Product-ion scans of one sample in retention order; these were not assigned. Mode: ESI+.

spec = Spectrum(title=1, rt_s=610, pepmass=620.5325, MZ=np.array([190.061,209.161,232.094,249.919,294.109,295.053,308.118,309.085,310.149,311.180,322.221,326.145,336.113,350.201,351.183,368.158,393.163,394.132,394.991,407.080,408.273,421.218,435.194,436.154,436.298,437.178,449.256,463.197,493.193,494.227,507.203,508.212,521.219,535.225,536.240,537.197]), rel=np.array([3,1,3,2,6,1,42,10,2,1,7,4,3,40,7,4,20,6,2,9,2,3,31,9,4,2,1,8,39,8,19,5,4,100,27,4]))

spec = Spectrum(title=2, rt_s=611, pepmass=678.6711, MZ=np.array([294.151,352.181,354.084,368.164,370.051,449.212,465.231,467.292,503.289,507.180,547.256,551.119,563.234,564.301,565.216,566.256,567.226,578.293,592.220,620.261,621.300,622.192,634.314,635.285,660.312,661.304,662.327]), rel=np.array([1,2,1,2,3,1,1,1,2,3,3,1,4,2,8,1,2,1,2,49,17,2,4,2,100,41,8]))

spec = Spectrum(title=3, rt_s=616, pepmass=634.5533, MZ=np.array([190.088,218.072,219.108,225.959,236.111,274.241,308.163,309.141,310.116,322.164,326.138,327.087,336.116,337.115,338.046,338.236,354.126,355.149,407.178,421.220,422.191,423.202,439.283,449.242,450.225,468.303,493.178,521.238,522.208,523.167,534.317,549.234,550.255,591.303]), rel=np.array([2,6,1,1,1,2,18,6,1,1,5,2,68,16,1,1,10,1,1,36,7,2,2,21,4,1,1,100,21,7,5,61,12,1]))

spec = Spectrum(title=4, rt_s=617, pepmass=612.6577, MZ=np.array([181.037,186.051,186.997,187.178,196.092,197.125,197.960,214.122,215.101,216.147,314.157,332.143,333.054,345.147,346.241,372.233,386.094,398.826,399.061,399.215,400.164,413.086,416.365,417.233,427.204,445.138,446.251,484.180,498.850,499.219,500.087,501.228,584.232,585.351,586.350,595.178]), rel=np.array([2,17,1,2,100,14,2,54,7,2,2,1,2,2,1,2,1,3,12,9,7,1,1,5,6,10,2,3,2,48,9,1,10,3,2,3]))

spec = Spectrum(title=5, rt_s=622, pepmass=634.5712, MZ=np.array([190.037,196.086,208.081,218.146,236.032,308.116,309.101,322.027,326.132,336.136,337.172,338.115,339.137,354.120,354.296,355.175,421.184,422.201,423.082,448.424,449.189,450.224,468.207,521.233,522.243,523.258,534.259,549.219,550.231,551.225,590.300]), rel=np.array([3,2,2,16,4,36,8,1,4,83,13,3,1,7,2,1,39,8,1,1,15,3,1,100,16,3,2,54,14,2,1]))

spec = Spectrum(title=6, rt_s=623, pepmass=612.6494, MZ=np.array([181.041,186.109,196.107,197.079,197.960,210.240,214.081,215.040,232.056,268.061,286.163,314.111,315.185,332.159,345.169,353.178,399.192,400.162,414.026,416.166,417.167,427.292,428.222,445.152,499.245,500.256,501.238,527.208,584.253,585.400,594.208]), rel=np.array([1,22,100,10,1,1,63,4,3,2,4,7,2,3,2,2,17,5,2,2,2,6,1,2,45,12,1,3,15,6,3]))

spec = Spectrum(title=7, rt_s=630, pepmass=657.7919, MZ=np.array([186.091,196.104,197.129,210.077,214.035,215.078,399.183,417.171,445.366,499.283,543.270,584.204,612.276,613.240,614.256,638.240,638.381,639.257,640.281,642.073]), rel=np.array([1,14,1,2,4,1,2,1,1,3,2,2,100,29,3,4,1,2,1,2]))

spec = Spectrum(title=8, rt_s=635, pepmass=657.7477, MZ=np.array([196.120,197.110,210.068,214.126,286.110,399.284,427.189,445.158,499.324,500.275,584.268,611.572,612.274,613.259,614.245,626.348,638.246,640.367]), rel=np.array([13,2,2,6,1,2,2,1,2,1,2,2,100,29,4,2,1,2]))

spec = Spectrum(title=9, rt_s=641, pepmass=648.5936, MZ=np.array([218.069,219.151,232.070,236.054,250.084,308.105,309.107,322.177,323.167,336.133,337.143,350.171,351.052,351.250,354.125,368.190,421.192,422.215,435.210,436.221,437.223,449.186,463.188,464.225,479.224,521.253,522.187,523.260,535.221,536.205,537.257,549.261,550.230,563.243,564.231,621.412]), rel=np.array([12,4,7,5,5,23,9,14,6,68,13,41,5,3,8,3,15,4,30,11,5,7,33,7,5,40,6,3,100,23,4,23,5,49,9,3]))

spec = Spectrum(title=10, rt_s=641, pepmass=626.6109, MZ=np.array([186.084,186.931,196.080,197.078,199.763,200.125,210.116,211.099,214.127,214.851,215.096,228.143,229.143,232.131,247.093,314.099,385.200,387.178,399.205,413.225,414.184,417.174,427.267,441.288,458.689,458.983,459.216,460.022,499.173,513.248,514.181,541.388,597.619,598.273,599.144,599.324]), rel=np.array([27,4,100,15,4,5,67,4,94,3,5,25,5,4,3,3,12,3,9,33,4,18,6,14,4,3,5,3,5,44,12,3,4,32,4,5]))

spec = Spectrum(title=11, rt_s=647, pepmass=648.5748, MZ=np.array([218.089,219.106,232.172,236.072,250.090,308.095,309.102,322.114,323.135,326.117,336.169,337.144,350.166,351.155,352.165,354.123,363.158,368.268,421.228,422.204,435.209,436.200,453.249,463.224,464.195,491.231,508.248,521.227,522.237,535.233,536.236,537.288,549.256,550.204,563.249,564.231]), rel=np.array([6,4,12,4,9,32,7,17,5,3,57,18,36,11,4,9,4,4,13,4,49,15,4,76,13,3,3,41,13,100,20,5,18,5,55,11]))

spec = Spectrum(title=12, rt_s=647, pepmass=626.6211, MZ=np.array([181.000,186.090,196.098,197.105,200.046,210.117,211.176,212.116,214.109,215.159,228.183,229.153,232.112,286.132,315.241,385.184,399.225,412.672,413.181,413.846,414.252,427.284,431.185,441.262,459.112,487.221,499.208,500.193,513.214,513.943,514.288,542.226,584.993,597.416,598.294,599.233]), rel=np.array([4,21,100,18,7,87,14,4,65,8,36,8,3,10,4,10,20,5,37,3,9,6,7,12,5,3,37,20,58,4,13,3,3,4,48,6]))

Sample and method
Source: Fungi
Mass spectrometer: amaZon X
Preparation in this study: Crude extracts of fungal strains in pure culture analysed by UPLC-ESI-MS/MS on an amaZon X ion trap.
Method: UPLC-ESI-MS/MS, amaZon X
Material: crude extract of pure fungal culture
Setting: root endosphere isolate
Title: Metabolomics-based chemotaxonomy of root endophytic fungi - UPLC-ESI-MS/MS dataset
